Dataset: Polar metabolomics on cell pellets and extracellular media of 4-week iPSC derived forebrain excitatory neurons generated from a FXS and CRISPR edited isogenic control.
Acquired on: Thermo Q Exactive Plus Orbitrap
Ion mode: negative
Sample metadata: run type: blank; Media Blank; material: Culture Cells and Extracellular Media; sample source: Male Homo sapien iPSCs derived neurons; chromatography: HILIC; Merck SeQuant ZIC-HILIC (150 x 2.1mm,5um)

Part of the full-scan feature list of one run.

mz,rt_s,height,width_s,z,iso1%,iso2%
157.051,558,3.4e6,53,-,-,-
121.051,558,3.3e6,37,-,-,-
171.067,558,3.1e6,37,1,11,-
163.062,558,3.1e6,54,1,8,-
105.045,558,3.0e6,54,1,9,71
90.008,558,2.8e6,7,-,-,-
133.051,558,2.8e6,54,1,7,-
159.067,558,2.6e6,37,-,-,-
93.008,558,2.4e6,9,-,-,-
175.062,558,2.4e6,54,1,9,-
107.024,558,2.4e6,13,-,-,-
150.066,558,2.3e6,54,-,-,-
123.055,558,2.3e6,11,-,-,-
124.051,558,2.1e6,46,-,-,-
186.078,558,2.0e6,53,1,9,10
121.040,558,2.0e6,54,-,-,-
95.024,558,1.9e6,44,-,-,-
147.067,558,1.9e6,54,-,-,-
108.019,558,1.9e6,54,-,-,-
162.066,558,1.8e6,54,-,-,-
110.035,558,1.7e6,46,-,-,-
187.062,558,1.6e6,13,-,-,-
82.040,558,1.6e6,64,-,-,-
146.035,558,1.6e6,11,-,-,-
144.056,558,1.6e6,46,-,-,-
149.046,558,1.5e6,54,-,-,-
177.077,558,1.5e6,53,-,-,-
172.062,558,1.5e6,46,-,-,-
116.024,558,1.5e6,13,-,-,-
202.073,558,1.4e6,37,-,-,-
160.051,558,1.4e6,37,-,-,-
173.046,558,1.4e6,43,-,-,-
94.003,558,1.4e6,7,-,-,-
137.035,558,1.4e6,54,-,-,-
161.046,558,1.3e6,54,-,-,-
119.024,558,1.3e6,53,-,-,-
125.035,558,1.3e6,56,-,-,-
89.023,564,2.0e6,72,-,-,-
103.002,565,2.1e6,23,-,-,-
395.064,565,1.7e7,21,1,13,-
394.068,565,4.1e6,21,-,-,-
193.035,567,1.2e8,24,1,7,2
113.023,567,6.6e6,23,-,-,-
107.035,567,5.2e6,6,-,-,-
175.024,567,2.7e6,26,1,8,-
101.023,567,1.3e6,29,-,-,-
409.060,567,6.8e6,26,1,14,4
387.079,567,4.0e6,23,1,16,4
106.040,569,2.7e7,10,-,-,-
133.013,571,1.7e6,37,-,-,-
83.024,572,6.4e6,19,-,-,-
136.051,572,3.4e6,49,-,-,-
92.024,572,3.0e6,50,-,-,-
82.029,572,2.8e6,56,1,5,-
123.055,572,2.0e6,50,-,-,-
98.024,572,1.4e6,64,-,-,-
99.019,572,1.4e6,64,-,-,-
189.078,578,1.6e6,54,-,-,-
179.055,579,1.9e6,16,1,7,-
94.979,582,5.4e6,64,-,-,-
83.024,584,6.9e6,34,-,-,-
154.061,588,3.0e6,50,1,7,-
91.029,594,4.9e6,30,-,-,-
131.035,594,4.7e6,33,-,-,-
107.024,594,2.5e6,40,-,-,-
90.008,594,2.1e6,46,-,-,-
93.008,594,2.0e6,41,-,-,-
96.968,594,1.5e6,60,-,-,-
106.040,604,2.0e7,9,-,-,-
106.040,612,1.8e7,4,-,-,-
106.040,618,2.1e7,7,-,-,-
172.957,623,1.4e6,55,-,-,-
131.035,627,2.8e6,22,-,-,-
91.029,627,2.7e6,22,-,-,-
134.035,627,1.9e6,19,-,-,-
96.959,638,8.3e6,4,-,-,-
254.991,638,7.2e6,6,1,7,2
332.969,638,1.3e6,4,1,9,1
89.023,640,1.5e6,50,-,-,-
352.959,640,1.5e6,6,1,8,3
106.040,641,1.3e7,10,-,-,-
96.959,647,9.8e7,9,1,0,5
194.927,647,2.4e7,12,1,0,9
216.909,647,2.4e6,19,-,-,-
174.937,653,1.8e6,19,-,-,-
191.019,656,3.2e6,7,1,7,-
91.029,659,1.4e6,17,-,-,-
94.979,662,5.0e6,40,-,-,-
91.029,670,1.5e6,9,-,-,-
106.040,675,1.0e7,19,-,-,-
94.979,677,5.1e6,16,-,-,-
94.979,682,5.2e6,7,-,-,-
91.029,683,1.6e6,28,-,-,-
122.035,683,1.3e6,25,-,-,-
94.979,691,5.0e6,20,-,-,-
106.040,715,1.3e7,7,-,-,-
107.035,715,5.5e6,10,-,-,-
94.979,715,4.9e6,13,-,-,-
91.029,715,2.3e6,9,-,-,-
106.040,736,2.0e7,6,-,-,-
